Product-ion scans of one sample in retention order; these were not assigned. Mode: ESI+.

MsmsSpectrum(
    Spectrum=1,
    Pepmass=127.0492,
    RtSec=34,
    data=[(84.9610,0.10),(102.9720,0.12),(110.0226,0.11),(114.0448,0.07),(127.0497,1.00)]
)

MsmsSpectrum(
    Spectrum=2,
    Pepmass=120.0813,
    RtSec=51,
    data=[(103.0528,0.15),(120.0812,1.00)]
)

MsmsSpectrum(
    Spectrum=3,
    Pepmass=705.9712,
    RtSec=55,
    data=[(80.9512,0.10),(198.9467,0.09),(319.0574,0.09),(460.8140,0.10),(510.9089,0.08),(576.8019,0.10),(579.9944,0.12),(602.0247,0.18),(606.8773,0.08),(642.5310,0.08),(643.9102,0.14),(644.0146,0.51),(645.0132,0.10),(705.9812,1.00)]
)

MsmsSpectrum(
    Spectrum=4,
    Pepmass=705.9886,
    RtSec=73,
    data=[(174.9650,0.06),(373.0493,0.06),(393.9736,0.09),(447.9303,0.06),(459.3083,0.06),(503.5133,0.06),(512.7220,0.06),(540.0040,0.06),(570.9115,0.06),(598.7214,0.06),(602.0164,0.12),(644.0070,1.00),(645.0103,0.14),(705.9788,0.55)]
)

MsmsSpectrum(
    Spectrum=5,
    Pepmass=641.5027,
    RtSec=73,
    data=[(281.9386,0.59),(287.9439,0.61),(314.9182,0.44),(360.3887,0.63),(363.7281,0.54),(368.0381,0.61),(378.9566,0.54),(433.9854,0.56),(518.0140,0.49),(521.9982,0.49),(539.7345,0.56),(540.0035,0.46),(548.1382,0.56),(602.0243,1.00)]
)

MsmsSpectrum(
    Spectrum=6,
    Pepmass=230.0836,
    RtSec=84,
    data=[(84.0801,0.45),(119.9734,0.45),(125.0053,0.64),(126.0911,0.45),(170.9598,0.64),(205.1231,0.86),(216.9681,0.73),(230.0844,1.00)]
)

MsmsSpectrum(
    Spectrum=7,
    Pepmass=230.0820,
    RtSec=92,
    data=[(97.9681,0.25),(126.0671,0.22),(127.0217,0.18),(167.0295,0.23),(173.0752,0.40),(184.9271,0.14),(185.0276,1.00),(189.9398,0.17),(190.9602,0.21),(202.2167,0.15),(212.9811,0.18)]
)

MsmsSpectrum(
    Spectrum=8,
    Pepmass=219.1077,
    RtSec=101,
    data=[(87.0453,0.08),(106.9997,0.07),(136.9331,0.13),(144.0005,0.07),(151.1509,0.07),(155.9363,0.10),(162.0353,0.10),(167.0239,0.13),(173.0442,0.07),(177.9662,0.10),(194.9839,0.09),(201.0815,0.15),(217.1068,1.00),(219.1088,0.79)]
)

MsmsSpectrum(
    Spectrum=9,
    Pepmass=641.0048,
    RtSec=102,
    data=[(83.0204,0.31),(249.0684,0.57),(311.9423,0.37),(332.3878,0.27),(348.8413,0.27),(378.9509,0.35),(405.9193,0.27),(453.7289,0.43),(542.1826,0.28),(553.4647,0.38),(602.0109,1.00),(619.9815,0.31),(631.4991,0.30),(641.0024,0.67)]
)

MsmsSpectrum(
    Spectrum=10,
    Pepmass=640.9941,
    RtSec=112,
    data=[(128.8696,0.53),(143.0702,0.60),(303.8490,0.37),(336.0137,0.48),(373.0666,0.61),(373.9495,0.40),(469.4940,0.39),(533.0887,0.42),(572.8224,0.65),(586.3160,0.50),(591.2243,0.56),(602.0251,1.00),(616.9560,0.37),(640.9938,0.89)]
)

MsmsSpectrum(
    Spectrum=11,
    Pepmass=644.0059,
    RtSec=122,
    data=[(204.9767,0.10),(227.9561,0.07),(247.9265,0.07),(254.9089,0.07),(287.9433,0.07),(308.9375,0.08),(346.0217,0.07),(377.1189,0.08),(397.9754,0.08),(457.7552,0.07),(602.0307,0.17),(641.0074,0.22),(641.4962,0.07),(644.0111,1.00)]
)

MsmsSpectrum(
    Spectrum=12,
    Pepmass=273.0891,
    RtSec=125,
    data=[(82.0360,0.12),(99.9884,0.08),(101.0744,0.11),(125.0228,0.81),(143.0324,0.12),(149.0581,0.10),(185.0231,0.16),(193.0704,0.10),(194.9357,0.11),(203.0233,0.10),(216.9752,0.11),(217.0976,0.13),(254.1166,0.11),(273.0909,1.00)]
)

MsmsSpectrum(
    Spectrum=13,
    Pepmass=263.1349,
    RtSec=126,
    data=[(118.0706,0.05),(166.1329,0.05),(203.0651,0.04),(226.9259,0.05),(259.0838,0.05),(261.1273,1.00),(263.1374,0.47)]
)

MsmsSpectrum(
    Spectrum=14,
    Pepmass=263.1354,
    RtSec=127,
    data=[(133.1089,0.03),(175.7956,0.03),(222.1336,0.03),(233.0605,0.03),(247.1463,0.02),(260.0449,0.03),(261.1299,1.00),(263.1364,0.20)]
)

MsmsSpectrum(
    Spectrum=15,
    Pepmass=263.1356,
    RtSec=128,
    data=[(113.0195,0.02),(160.0945,0.03),(261.0950,0.05),(261.1288,1.00),(263.1329,0.28)]
)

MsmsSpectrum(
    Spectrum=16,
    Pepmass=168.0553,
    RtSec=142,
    data=[(84.9603,0.22),(95.0490,0.05),(121.1031,0.07),(122.0767,0.15),(125.9857,0.15),(126.0435,0.16),(130.9578,0.08),(139.0501,0.17),(143.9972,0.07),(145.9603,0.06),(168.0536,1.00)]
)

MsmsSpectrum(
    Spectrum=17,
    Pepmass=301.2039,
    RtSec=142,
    data=[(89.0603,0.22),(133.0857,0.21),(177.1115,0.15),(283.1747,1.00),(284.1799,0.12)]
)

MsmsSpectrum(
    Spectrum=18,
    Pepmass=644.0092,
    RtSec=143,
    data=[(270.0161,0.12),(279.1449,0.15),(297.0033,0.15),(315.3405,0.13),(393.9753,0.10),(521.1581,0.14),(536.2014,0.15),(540.0278,0.13),(562.1980,0.11),(602.0309,0.18),(609.3776,0.10),(641.0150,0.13),(641.5020,0.21),(644.0075,1.00)]
)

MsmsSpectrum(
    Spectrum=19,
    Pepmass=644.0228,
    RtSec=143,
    data=[(143.0774,0.81),(203.0902,0.55),(349.7675,0.45),(366.9881,0.44),(383.0754,0.52),(540.0045,0.48),(558.1657,0.48),(583.0492,0.42),(595.1436,0.52),(596.2755,0.50),(602.0238,1.00),(622.0203,0.73),(640.7982,0.44),(641.4857,0.45)]
)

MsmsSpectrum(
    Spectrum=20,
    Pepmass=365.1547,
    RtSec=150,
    data=[(130.0890,0.05),(168.0450,0.07),(182.0762,0.08),(203.2237,0.04),(237.9222,0.05),(251.0810,0.09),(255.8743,0.07),(255.9612,0.05),(299.9479,0.08),(328.1468,0.04),(363.0377,0.04),(363.1038,0.05),(363.1599,0.62),(365.1584,1.00)]
)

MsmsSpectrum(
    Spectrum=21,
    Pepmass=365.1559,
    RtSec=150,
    data=[(123.0832,0.02),(142.0946,0.02),(202.1079,0.02),(219.0875,0.02),(363.1616,0.81),(365.1561,1.00)]
)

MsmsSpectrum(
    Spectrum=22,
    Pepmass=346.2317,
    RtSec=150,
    data=[(89.0604,0.47),(90.0635,0.02),(133.0857,0.42),(134.0896,0.04),(177.1118,0.20),(195.1218,0.02),(221.1389,0.03),(239.1480,0.04),(283.1758,0.04),(327.2005,1.00),(328.2035,0.31),(329.2059,0.05),(344.2262,0.06)]
)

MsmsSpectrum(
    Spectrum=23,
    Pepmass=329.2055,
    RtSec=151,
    data=[(87.0439,0.02),(89.0602,0.77),(90.0632,0.06),(133.0856,1.00),(134.0891,0.08),(135.0912,0.03),(177.1116,0.35),(178.1149,0.05),(195.1220,0.02),(221.1377,0.10),(239.1497,0.06),(283.1777,0.08),(327.2002,0.86),(329.2083,0.03)]
)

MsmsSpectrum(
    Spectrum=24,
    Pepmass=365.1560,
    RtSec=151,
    data=[(305.1582,0.08),(363.1615,1.00),(365.1562,0.20)]
)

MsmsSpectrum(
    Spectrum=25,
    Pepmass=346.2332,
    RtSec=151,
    data=[(89.0605,0.35),(90.0642,0.02),(133.0857,0.41),(134.0878,0.03),(177.1109,0.17),(178.1141,0.02),(221.1375,0.03),(239.1462,0.03),(283.1752,0.04),(327.2005,1.00),(328.2042,0.31),(329.2070,0.04),(344.2253,0.05)]
)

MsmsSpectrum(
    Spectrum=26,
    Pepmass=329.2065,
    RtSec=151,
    data=[(89.0602,0.94),(90.0650,0.07),(107.0675,0.03),(133.0856,1.00),(134.0881,0.08),(177.1119,0.40),(178.1145,0.06),(195.1209,0.02),(221.1418,0.07),(239.1487,0.07),(283.1759,0.09),(284.1722,0.02),(327.2011,0.92),(329.2029,0.03)]
)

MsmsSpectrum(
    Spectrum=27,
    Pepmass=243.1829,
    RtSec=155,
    data=[(81.0763,0.08),(84.0820,0.12),(86.0985,0.08),(102.0920,0.19),(115.0521,0.08),(123.1188,0.16),(124.1240,0.11),(162.0272,0.08),(185.1795,0.07),(207.1373,0.09),(219.0707,0.07),(227.0685,0.12),(241.1093,0.08),(243.1851,1.00)]
)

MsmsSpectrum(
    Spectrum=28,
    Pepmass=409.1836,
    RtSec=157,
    data=[(136.0755,0.02),(149.0356,0.02),(174.9763,0.02),(205.0172,0.03),(251.0776,0.02),(263.0135,0.01),(267.1684,0.02),(268.0411,0.02),(283.1561,0.01),(384.2646,0.02),(389.2433,0.02),(405.6912,0.02),(407.1904,0.37),(409.1813,1.00)]
)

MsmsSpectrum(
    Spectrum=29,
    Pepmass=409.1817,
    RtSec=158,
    data=[(349.1835,0.07),(350.1954,0.02),(407.1894,0.95),(409.1829,1.00)]
)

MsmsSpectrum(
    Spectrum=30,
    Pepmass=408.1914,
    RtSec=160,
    data=[(200.7996,0.02),(252.0305,0.03),(254.7652,0.03),(271.0380,0.05),(275.0553,0.02),(323.0558,0.02),(349.1836,0.55),(350.1873,0.07),(378.9810,0.03),(384.9793,0.03),(406.2394,0.04),(408.1914,1.00)]
)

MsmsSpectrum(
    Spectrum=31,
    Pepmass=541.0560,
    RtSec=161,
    data=[(108.0436,0.02),(156.0111,0.42),(157.0147,0.04),(271.0311,1.00),(272.0366,0.16),(273.0283,0.09)]
)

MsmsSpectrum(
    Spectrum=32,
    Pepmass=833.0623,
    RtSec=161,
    data=[(293.0129,1.00),(294.0155,0.12),(295.0099,0.09),(311.0230,0.04),(563.0397,0.14),(564.0422,0.03),(565.0305,0.02)]
)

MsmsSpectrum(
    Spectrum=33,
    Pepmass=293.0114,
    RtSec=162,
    data=[(102.0951,0.05),(123.1230,0.04),(145.0421,0.06),(149.0262,0.06),(193.1378,0.17),(202.1115,0.05),(203.9673,0.06),(207.0974,0.04),(213.0917,0.06),(234.1744,0.05),(235.0525,0.04),(252.1891,0.04),(270.8544,0.04),(293.0122,1.00)]
)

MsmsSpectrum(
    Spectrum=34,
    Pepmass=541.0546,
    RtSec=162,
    data=[(92.0493,0.04),(93.9755,0.04),(109.0512,0.04),(156.0122,0.40),(158.0086,0.07),(166.0578,0.03),(271.0314,1.00),(272.0370,0.14),(273.0283,0.05),(320.0388,0.03),(394.9811,0.03),(447.1244,0.03),(497.9153,0.04),(530.9142,0.03)]
)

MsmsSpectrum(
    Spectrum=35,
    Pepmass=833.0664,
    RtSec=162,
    data=[(147.0673,0.08),(169.1014,0.06),(271.0290,0.15),(293.0150,1.00),(294.0147,0.17),(295.0063,0.12),(431.1819,0.08),(458.8931,0.07),(563.0400,0.16),(564.0320,0.06),(564.2429,0.06),(626.5883,0.07),(644.0107,0.06),(662.9611,0.08)]
)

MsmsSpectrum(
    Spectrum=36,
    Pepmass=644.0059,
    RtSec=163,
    data=[(201.9299,0.09),(256.9865,0.10),(271.0349,0.15),(290.9200,0.14),(346.0294,0.08),(371.1594,0.08),(455.9755,0.12),(602.0276,0.13),(641.0067,0.43),(641.2328,0.23),(641.5148,0.14),(642.0248,0.15),(642.2307,0.10),(644.0118,1.00)]
)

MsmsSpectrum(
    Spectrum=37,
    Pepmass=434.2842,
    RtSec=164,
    data=[(89.0604,0.31),(133.0858,0.39),(134.0886,0.03),(177.1111,0.19),(178.1150,0.02),(221.1370,0.06),(283.1731,0.03),(327.2007,0.03),(371.2264,0.03),(415.2533,1.00),(416.2559,0.22),(417.2588,0.05),(432.2794,0.32)]
)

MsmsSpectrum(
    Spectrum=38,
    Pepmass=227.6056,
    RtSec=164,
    data=[(84.9623,0.09),(89.0587,0.07),(145.0161,0.08),(148.0423,0.08),(161.0452,0.08),(161.0673,0.46),(163.0295,0.30),(168.9973,0.11),(183.0770,0.55),(184.0831,0.08),(189.0443,0.13),(205.0932,1.00),(206.0897,0.12),(207.0529,0.44)]
)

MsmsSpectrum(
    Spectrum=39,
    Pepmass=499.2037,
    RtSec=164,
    data=[(167.0668,0.10),(173.0274,0.09),(233.0673,0.21),(251.0745,0.25),(278.1008,0.09),(321.1380,0.09),(360.2054,0.08),(369.0844,0.08),(377.1149,0.08),(385.1052,0.11),(409.1693,0.29),(453.2010,1.00),(454.1989,0.23),(497.2494,0.16)]
)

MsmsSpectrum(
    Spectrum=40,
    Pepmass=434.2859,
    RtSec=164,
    data=[(89.0605,0.26),(133.0858,0.36),(134.0886,0.03),(177.1113,0.19),(221.1369,0.06),(265.1658,0.03),(327.2006,0.03),(371.2271,0.03),(415.2530,1.00),(416.2572,0.25),(417.2581,0.05),(432.2794,0.29)]
)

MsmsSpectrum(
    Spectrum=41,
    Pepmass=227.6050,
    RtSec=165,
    data=[(126.0418,0.08),(137.9068,0.07),(139.0489,0.29),(145.0185,0.09),(161.0643,0.21),(163.0280,0.23),(174.0734,0.20),(175.9852,0.07),(181.0410,0.09),(181.9537,0.10),(183.0758,0.64),(205.0913,1.00),(207.0511,0.34),(225.8122,0.07)]
)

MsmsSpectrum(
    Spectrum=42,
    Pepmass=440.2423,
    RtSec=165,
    data=[(437.2353,0.75),(438.2385,1.00),(440.2433,0.03)]
)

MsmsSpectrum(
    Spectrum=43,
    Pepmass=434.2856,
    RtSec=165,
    data=[(89.0605,0.28),(133.0855,0.38),(134.0892,0.03),(177.1117,0.19),(221.1373,0.07),(265.1642,0.02),(327.1994,0.04),(371.2266,0.03),(415.2529,1.00),(416.2566,0.26),(417.2586,0.06),(432.2799,0.34)]
)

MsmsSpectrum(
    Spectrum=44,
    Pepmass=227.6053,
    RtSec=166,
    data=[(100.9959,0.19),(109.0682,0.22),(135.0498,0.20),(139.0513,0.30),(145.0158,0.82),(146.0251,0.26),(154.0424,0.18),(161.0671,0.55),(163.0298,0.19),(171.0283,0.18),(183.0801,0.36),(205.0880,1.00),(207.0518,0.53),(209.1163,0.33)]
)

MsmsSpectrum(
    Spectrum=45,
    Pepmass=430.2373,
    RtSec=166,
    data=[(87.0448,0.02),(89.0607,0.41),(103.0388,0.09),(131.0697,0.02),(133.0855,0.42),(177.1115,0.22),(221.1382,0.06),(283.1754,0.02),(327.1999,0.04),(371.2287,0.04),(397.2479,0.02),(415.2540,1.00),(416.2579,0.13),(430.2339,0.03)]
)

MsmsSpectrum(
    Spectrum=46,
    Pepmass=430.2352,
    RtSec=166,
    data=[(87.0459,0.07),(89.0606,0.50),(103.0386,0.11),(133.0857,0.42),(147.0620,0.04),(175.0995,0.04),(177.1110,0.22),(221.1400,0.07),(265.1620,0.04),(327.2040,0.03),(371.2277,0.04),(415.2524,1.00),(416.2568,0.12),(430.2414,0.04)]
)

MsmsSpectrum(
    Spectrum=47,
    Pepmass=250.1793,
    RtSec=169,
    data=[(107.0468,0.16),(116.1061,0.11),(116.9760,0.12),(133.0643,0.17),(153.0558,0.12),(159.0843,0.20),(161.0661,0.30),(184.1979,0.11),(201.1270,0.33),(205.0931,0.18),(232.1353,0.14),(232.1698,0.77),(233.1731,0.22),(250.1769,1.00)]
)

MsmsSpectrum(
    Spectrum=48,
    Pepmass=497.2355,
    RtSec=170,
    data=[(127.9957,0.01),(171.0608,0.01),(231.0840,0.01),(249.1085,0.01),(319.1233,0.01),(358.1415,0.01),(363.0625,0.01),(391.0130,0.01),(409.7729,0.01),(444.4822,0.01),(445.1596,0.02),(495.1672,0.01),(495.2408,0.24),(497.2371,1.00)]
)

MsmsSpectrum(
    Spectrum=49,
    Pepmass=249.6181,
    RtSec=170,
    data=[(139.0530,0.10),(145.0145,0.13),(148.0576,0.17),(160.0534,0.11),(161.0634,0.27),(163.0256,0.14),(174.0723,0.13),(183.0768,0.18),(196.0842,0.13),(205.0898,0.59),(207.0507,0.38),(227.1031,1.00),(232.1753,0.14),(233.0670,0.20)]
)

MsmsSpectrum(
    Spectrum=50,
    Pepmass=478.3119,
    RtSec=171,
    data=[(89.0606,0.28),(133.0856,0.33),(134.0882,0.03),(177.1113,0.19),(221.1372,0.06),(265.1625,0.04),(371.2267,0.03),(415.2551,0.03),(459.2797,1.00),(460.2841,0.24),(461.2855,0.04),(476.3059,0.59),(478.3120,0.03)]
)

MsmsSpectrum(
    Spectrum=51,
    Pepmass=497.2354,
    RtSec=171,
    data=[(437.2352,0.12),(438.2387,0.04),(495.1777,0.03),(495.2401,1.00),(497.2364,0.53)]
)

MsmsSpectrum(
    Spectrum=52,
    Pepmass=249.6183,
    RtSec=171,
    data=[(145.0168,0.06),(163.0274,0.32),(174.0714,0.12),(181.0365,0.15),(182.0460,0.08),(183.0786,0.07),(189.0406,0.07),(205.0751,0.07),(207.0544,0.46),(208.0383,0.09),(215.9583,0.06),(225.0612,0.09),(227.1033,1.00),(233.0716,0.15)]
)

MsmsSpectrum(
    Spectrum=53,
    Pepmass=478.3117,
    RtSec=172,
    data=[(87.0443,0.03),(89.0607,0.38),(133.0853,0.40),(134.0884,0.04),(177.1116,0.24),(221.1358,0.06),(265.1700,0.03),(327.2019,0.03),(371.2256,0.05),(415.2556,0.03),(459.2802,1.00),(460.2834,0.27),(461.2912,0.04),(476.3077,0.48)]
)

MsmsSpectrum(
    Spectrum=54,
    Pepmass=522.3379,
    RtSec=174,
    data=[(87.0447,0.02),(89.0600,0.34),(131.0710,0.04),(133.0857,0.36),(177.1114,0.19),(221.1366,0.07),(265.1642,0.03),(415.2531,0.02),(459.2851,0.03),(503.3064,1.00),(504.3095,0.25),(505.3107,0.06),(520.3315,0.95),(522.3364,0.05)]
)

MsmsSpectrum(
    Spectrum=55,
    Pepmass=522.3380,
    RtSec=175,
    data=[(87.0458,0.02),(89.0605,0.28),(133.0857,0.37),(134.0892,0.03),(177.1115,0.18),(221.1369,0.06),(265.1632,0.03),(309.1879,0.02),(459.2773,0.03),(503.3056,1.00),(504.3092,0.24),(505.3120,0.05),(520.3323,0.97),(522.3367,0.05)]
)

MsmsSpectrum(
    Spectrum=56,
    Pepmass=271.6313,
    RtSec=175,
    data=[(89.0598,0.10),(145.0170,0.16),(161.0655,0.35),(163.0285,0.17),(181.0363,0.07),(183.0782,0.10),(189.0423,0.24),(196.0893,0.07),(205.0903,0.31),(207.0536,0.23),(227.1049,0.16),(233.0671,0.11),(249.1163,1.00),(251.0780,0.26)]
)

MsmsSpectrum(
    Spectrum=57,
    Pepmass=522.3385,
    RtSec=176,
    data=[(87.0446,0.03),(89.0606,0.36),(90.0640,0.02),(133.0857,0.43),(177.1113,0.19),(221.1374,0.07),(265.1635,0.03),(309.1903,0.03),(459.2787,0.03),(503.3062,1.00),(504.3097,0.23),(505.3113,0.05),(520.3330,0.86),(522.3361,0.06)]
)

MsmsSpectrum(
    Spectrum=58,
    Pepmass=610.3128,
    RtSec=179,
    data=[(237.0916,0.15),(248.0952,0.11),(252.9291,0.12),(300.1317,0.16),(302.1403,0.13),(316.0665,0.12),(325.1746,0.11),(368.9152,0.13),(378.1152,0.11),(492.3971,0.12),(495.0674,0.12),(586.8358,0.12),(608.3737,0.17),(610.3151,1.00)]
)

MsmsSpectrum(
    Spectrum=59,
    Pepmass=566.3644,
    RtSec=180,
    data=[(89.0607,0.24),(133.0859,0.27),(177.1114,0.13),(221.1378,0.04),(265.1659,0.02),(547.3327,0.64),(548.3365,0.18),(549.3385,0.04),(564.3594,1.00),(566.3663,0.06)]
)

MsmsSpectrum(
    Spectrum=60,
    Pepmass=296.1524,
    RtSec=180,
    data=[(145.0196,0.07),(149.1364,0.07),(174.0734,0.07),(193.0631,0.09),(195.0617,0.09),(198.0864,0.07),(201.0277,0.07),(208.0883,0.08),(235.0587,0.08),(251.0802,0.08),(273.9955,0.07),(277.0834,0.08),(294.1447,0.24),(296.1508,1.00)]
)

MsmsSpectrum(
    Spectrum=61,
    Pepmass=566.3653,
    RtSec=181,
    data=[(89.0606,0.20),(133.0856,0.24),(177.1116,0.12),(221.1378,0.04),(547.3326,0.64),(548.3355,0.15),(549.3372,0.03),(564.3593,1.00),(566.3621,0.05)]
)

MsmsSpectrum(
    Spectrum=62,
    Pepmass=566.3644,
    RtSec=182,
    data=[(87.0452,0.03),(89.0605,0.28),(133.0855,0.29),(177.1116,0.17),(178.1151,0.02),(221.1378,0.03),(547.3326,0.59),(548.3354,0.18),(549.3361,0.04),(564.3586,1.00),(566.3641,0.07)]
)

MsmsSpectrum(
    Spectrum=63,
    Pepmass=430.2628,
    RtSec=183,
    data=[(87.0453,0.95),(103.0523,0.12),(125.0453,0.10),(133.0834,0.12),(144.0596,0.11),(208.0642,0.46),(243.0331,0.16),(245.9139,0.11),(251.0791,0.10),(331.1264,0.19),(383.2259,0.12),(413.2349,1.00),(414.2375,0.13),(430.2669,0.48)]
)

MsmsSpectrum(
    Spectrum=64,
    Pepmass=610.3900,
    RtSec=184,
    data=[(87.0449,0.02),(89.0608,0.30),(133.0856,0.27),(177.1116,0.13),(591.3586,0.42),(592.3620,0.13),(593.3640,0.03),(608.3857,1.00),(610.3934,0.05)]
)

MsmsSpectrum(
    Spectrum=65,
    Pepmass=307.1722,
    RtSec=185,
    data=[(89.0606,1.00),(113.0614,0.10),(133.0856,0.55),(144.0743,0.17),(149.1924,0.15),(166.0879,0.72),(188.1020,0.36),(210.1069,0.13),(211.1258,0.16),(212.1808,0.14),(221.1371,0.11),(239.1491,0.20),(305.1637,0.13),(307.1687,0.55)]
)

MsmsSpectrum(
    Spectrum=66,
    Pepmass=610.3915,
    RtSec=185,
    data=[(89.0606,0.23),(133.0859,0.25),(134.0886,0.02),(177.1116,0.10),(221.1391,0.03),(591.3588,0.45),(592.3610,0.12),(608.3853,1.00),(610.3920,0.07)]
)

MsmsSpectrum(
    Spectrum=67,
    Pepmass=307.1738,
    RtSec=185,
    data=[(89.0608,0.75),(124.0804,0.19),(133.0815,0.63),(135.1070,0.18),(139.9344,0.26),(144.0757,1.00),(164.0726,0.26),(166.0910,0.56),(177.1111,0.37),(188.0899,0.35),(193.0652,0.41),(222.1361,0.20),(256.9681,0.18),(305.1552,0.20)]
)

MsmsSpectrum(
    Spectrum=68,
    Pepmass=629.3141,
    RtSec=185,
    data=[(89.0594,0.02),(111.0810,0.01),(196.0874,0.01),(207.0498,0.01),(220.0474,0.01),(301.0703,0.01),(369.2006,0.01),(479.1192,0.01),(495.0056,0.01),(569.0344,0.01),(569.3091,0.02),(622.0250,0.02),(627.3178,0.28),(629.3154,1.00)]
)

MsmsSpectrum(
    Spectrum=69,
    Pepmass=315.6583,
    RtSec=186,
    data=[(89.0622,0.16),(133.0889,0.08),(139.0503,0.10),(174.0714,0.07),(177.1123,0.06),(205.0888,0.11),(207.0562,0.12),(233.0671,0.08),(240.1119,0.14),(251.0781,0.18),(271.1306,0.21),(277.0962,0.13),(293.1435,0.32),(315.6570,1.00)]
)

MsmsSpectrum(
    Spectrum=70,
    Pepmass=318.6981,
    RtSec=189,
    data=[(80.0560,0.17),(87.0461,0.11),(89.0605,1.00),(102.0679,0.21),(124.0819,0.17),(131.0696,0.06),(133.0855,0.87),(134.0892,0.09),(146.0932,0.15),(155.0969,0.28),(168.1038,0.09),(177.1122,0.22),(199.1218,0.05),(221.1377,0.09)]
)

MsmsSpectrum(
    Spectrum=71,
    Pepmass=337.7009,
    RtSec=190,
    data=[(89.0612,1.00),(133.0869,0.50),(144.0767,0.54),(166.0887,0.49),(177.1086,0.22),(188.1061,0.54),(189.0445,0.22),(207.0542,0.34),(210.1190,0.18),(232.1322,0.20),(251.0784,0.72),(277.0972,0.27),(315.1578,0.35),(329.1909,0.43)]
)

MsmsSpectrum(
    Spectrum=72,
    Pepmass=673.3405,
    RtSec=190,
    data=[(87.0444,0.03),(190.9503,0.03),(254.1282,0.03),(439.1637,0.03),(477.0525,0.03),(491.2732,0.03),(590.0124,0.03),(611.6727,0.04),(613.3412,0.08),(621.0373,0.02),(645.1608,0.03),(671.2684,0.03),(671.3492,1.00),(673.3390,0.87)]
)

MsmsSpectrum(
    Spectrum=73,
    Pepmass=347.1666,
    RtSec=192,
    data=[(89.0600,0.52),(102.0667,0.60),(113.9905,0.52),(133.0836,0.76),(151.1494,0.82),(172.9460,0.56),(190.9529,0.60),(221.1313,0.82),(263.0214,0.56),(265.1711,0.54),(304.1884,0.54),(314.1423,0.72),(322.6615,0.66),(345.1557,1.00)]
)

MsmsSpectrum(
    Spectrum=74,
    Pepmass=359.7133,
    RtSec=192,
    data=[(89.0611,1.00),(133.0857,0.96),(144.0772,0.88),(166.0882,0.71),(177.1115,0.27),(188.1037,0.61),(210.1190,0.37),(221.1366,0.22),(251.0780,0.16),(254.1434,0.16),(277.0899,0.18),(337.1722,0.24),(351.1992,0.45),(351.7037,0.30)]
)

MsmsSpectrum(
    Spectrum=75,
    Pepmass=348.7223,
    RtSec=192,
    data=[(89.0606,1.00),(90.0655,0.08),(124.0781,0.08),(133.0857,0.92),(144.0737,0.14),(155.1003,0.33),(166.0926,0.12),(177.1097,0.38),(178.1169,0.11),(188.1017,0.13),(199.1257,0.12),(221.1381,0.21),(265.1623,0.07),(340.2095,0.12)]
)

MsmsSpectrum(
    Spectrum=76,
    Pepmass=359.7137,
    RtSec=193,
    data=[(89.0608,1.00),(133.0859,0.45),(144.0778,0.32),(166.0899,0.65),(177.1107,0.18),(188.1029,0.30),(207.0479,0.13),(210.1180,0.20),(221.1373,0.18),(232.1290,0.43),(277.0918,0.13),(337.1678,0.16),(351.1949,0.26),(351.7069,0.12)]
)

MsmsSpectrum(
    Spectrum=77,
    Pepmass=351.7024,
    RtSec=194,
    data=[(87.0456,0.07),(89.0606,1.00),(133.0850,0.47),(144.0768,0.29),(166.0896,0.44),(177.1110,0.17),(188.1039,0.31),(210.1178,0.13),(221.1381,0.10),(232.1263,0.08),(239.1518,0.05),(265.1594,0.05),(283.1740,0.05),(351.7004,0.05)]
)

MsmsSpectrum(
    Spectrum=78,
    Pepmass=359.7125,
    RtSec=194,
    data=[(89.0608,1.00),(133.0854,0.77),(144.0764,0.41),(166.0884,0.57),(173.0800,0.11),(177.1110,0.33),(188.1037,0.65),(210.1161,0.23),(218.0941,0.10),(232.1262,0.11),(340.7112,0.09),(351.2014,0.32),(351.6982,0.11),(352.2007,0.12)]
)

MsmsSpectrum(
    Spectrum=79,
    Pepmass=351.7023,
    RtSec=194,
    data=[(89.0606,1.00),(119.0695,0.09),(133.0854,0.16),(144.0732,0.19),(153.0820,0.14),(159.0573,0.12),(166.0927,0.28),(172.9543,0.09),(177.1126,0.33),(188.1029,0.26),(210.1156,0.15),(221.1397,0.27),(257.1026,0.09),(329.1214,0.14)]
)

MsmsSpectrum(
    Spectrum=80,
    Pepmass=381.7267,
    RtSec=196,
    data=[(89.0605,1.00),(102.0661,0.10),(133.0847,0.63),(144.0765,0.40),(166.0890,0.54),(177.1125,0.38),(188.1021,0.57),(207.0540,0.13),(210.1161,0.21),(221.1396,0.15),(232.1285,0.29),(254.1427,0.15),(373.2132,0.76),(373.7145,0.20)]
)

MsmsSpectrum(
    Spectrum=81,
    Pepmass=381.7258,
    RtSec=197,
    data=[(80.0554,0.10),(89.0604,1.00),(133.0850,0.96),(144.0749,0.36),(155.0977,0.12),(166.0893,0.71),(177.1137,0.37),(188.1029,0.58),(210.1182,0.24),(221.1391,0.20),(232.1299,0.22),(362.2191,0.14),(373.2143,0.46),(373.7112,0.15)]
)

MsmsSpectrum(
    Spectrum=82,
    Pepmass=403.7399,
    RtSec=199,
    data=[(89.0605,1.00),(133.0858,0.85),(144.0767,0.34),(166.0903,0.34),(177.1116,0.52),(188.1036,0.75),(210.1165,0.41),(221.1403,0.16),(232.1285,0.34),(243.1535,0.19),(254.1438,0.13),(384.2297,0.13),(395.2278,0.66),(395.7285,0.35)]
)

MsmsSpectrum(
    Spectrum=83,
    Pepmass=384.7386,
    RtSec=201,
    data=[(80.0548,0.23),(89.0605,0.88),(102.0643,0.14),(124.0810,0.12),(131.0668,0.08),(133.0857,1.00),(146.0949,0.37),(155.0995,0.25),(168.1070,0.16),(177.1113,0.61),(221.1271,0.09),(247.0941,0.08),(259.0982,0.10),(265.1632,0.09)]
)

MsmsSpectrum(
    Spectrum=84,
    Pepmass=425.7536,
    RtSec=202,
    data=[(89.0612,0.73),(133.0852,1.00),(144.0770,0.41),(166.0904,0.55),(177.1130,0.45),(188.1026,0.26),(210.1154,0.27),(232.1309,0.31),(254.1445,0.16),(265.1625,0.16),(276.1506,0.18),(406.2513,0.16),(417.2372,0.58),(417.7403,0.23)]
)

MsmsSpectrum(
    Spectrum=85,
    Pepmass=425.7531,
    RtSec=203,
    data=[(89.0598,0.90),(133.0858,1.00),(166.0899,0.76),(177.1134,0.41),(188.1028,0.63),(218.1033,0.28),(221.1406,0.42),(254.1463,0.47),(395.2272,0.27),(395.7299,0.25),(406.2462,0.39),(417.2383,0.75),(417.7399,0.30),(418.2394,0.28)]
)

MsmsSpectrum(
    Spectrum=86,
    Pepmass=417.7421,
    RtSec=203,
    data=[(89.0603,1.00),(133.0880,0.89),(144.0768,0.91),(166.0899,0.92),(177.1127,0.64),(178.1234,0.12),(188.1101,0.13),(221.1401,0.18),(314.0187,0.15),(350.1781,0.13),(383.1538,0.19),(391.1835,0.13),(407.2478,0.13),(417.7375,0.18)]
)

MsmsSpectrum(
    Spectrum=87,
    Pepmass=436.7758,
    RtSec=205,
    data=[(80.0579,0.13),(89.0613,1.00),(90.0630,0.09),(102.0717,0.14),(133.0852,0.84),(144.0770,0.19),(155.0991,0.11),(166.0911,0.13),(177.1118,0.65),(188.1032,0.27),(199.1257,0.10),(221.1408,0.14),(243.1534,0.11),(435.2222,0.21)]
)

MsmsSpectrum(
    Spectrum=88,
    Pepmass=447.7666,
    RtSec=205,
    data=[(87.0472,0.16),(89.0611,0.77),(133.0868,1.00),(144.0781,0.17),(166.0876,0.45),(177.1109,0.39),(188.1018,0.56),(221.1316,0.15),(232.1285,0.41),(254.1430,0.33),(428.2750,0.24),(436.7732,0.16),(439.2502,0.71),(439.7531,0.51)]
)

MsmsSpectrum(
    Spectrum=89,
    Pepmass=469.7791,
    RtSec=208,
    data=[(89.0591,0.99),(133.0879,1.00),(144.0788,0.27),(166.0888,0.21),(177.1105,0.53),(178.1175,0.27),(188.1025,0.68),(210.0859,0.25),(210.1107,0.41),(232.1240,0.35),(243.1510,0.24),(428.7561,0.23),(450.2690,0.23),(461.2646,0.99)]
)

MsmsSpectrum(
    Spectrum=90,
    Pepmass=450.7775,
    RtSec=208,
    data=[(87.0434,0.11),(89.0612,1.00),(102.0686,0.10),(127.0050,0.08),(133.0855,0.90),(134.0882,0.12),(155.1016,0.26),(164.0995,0.06),(177.1116,0.48),(178.1048,0.09),(199.1232,0.07),(221.1379,0.07),(243.1516,0.10),(283.1714,0.07)]
)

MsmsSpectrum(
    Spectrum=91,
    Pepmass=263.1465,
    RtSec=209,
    data=[(87.0905,0.08),(109.1021,0.24),(135.0172,0.06),(150.0354,0.23),(182.0826,0.26),(196.9610,0.06),(208.0968,0.08),(211.0967,0.06),(236.1204,0.61),(237.1239,0.16),(255.1478,0.07),(259.1017,0.06),(260.1613,0.06),(263.1467,1.00)]
)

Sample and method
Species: Homo sapiens
MS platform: maXis
Study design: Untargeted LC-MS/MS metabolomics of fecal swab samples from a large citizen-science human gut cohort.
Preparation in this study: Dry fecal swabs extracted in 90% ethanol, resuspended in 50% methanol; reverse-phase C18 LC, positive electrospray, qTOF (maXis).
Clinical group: unhealthy (not otherwise specified)
Extract: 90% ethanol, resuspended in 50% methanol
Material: feces
Project: AmericanGut3K dataset
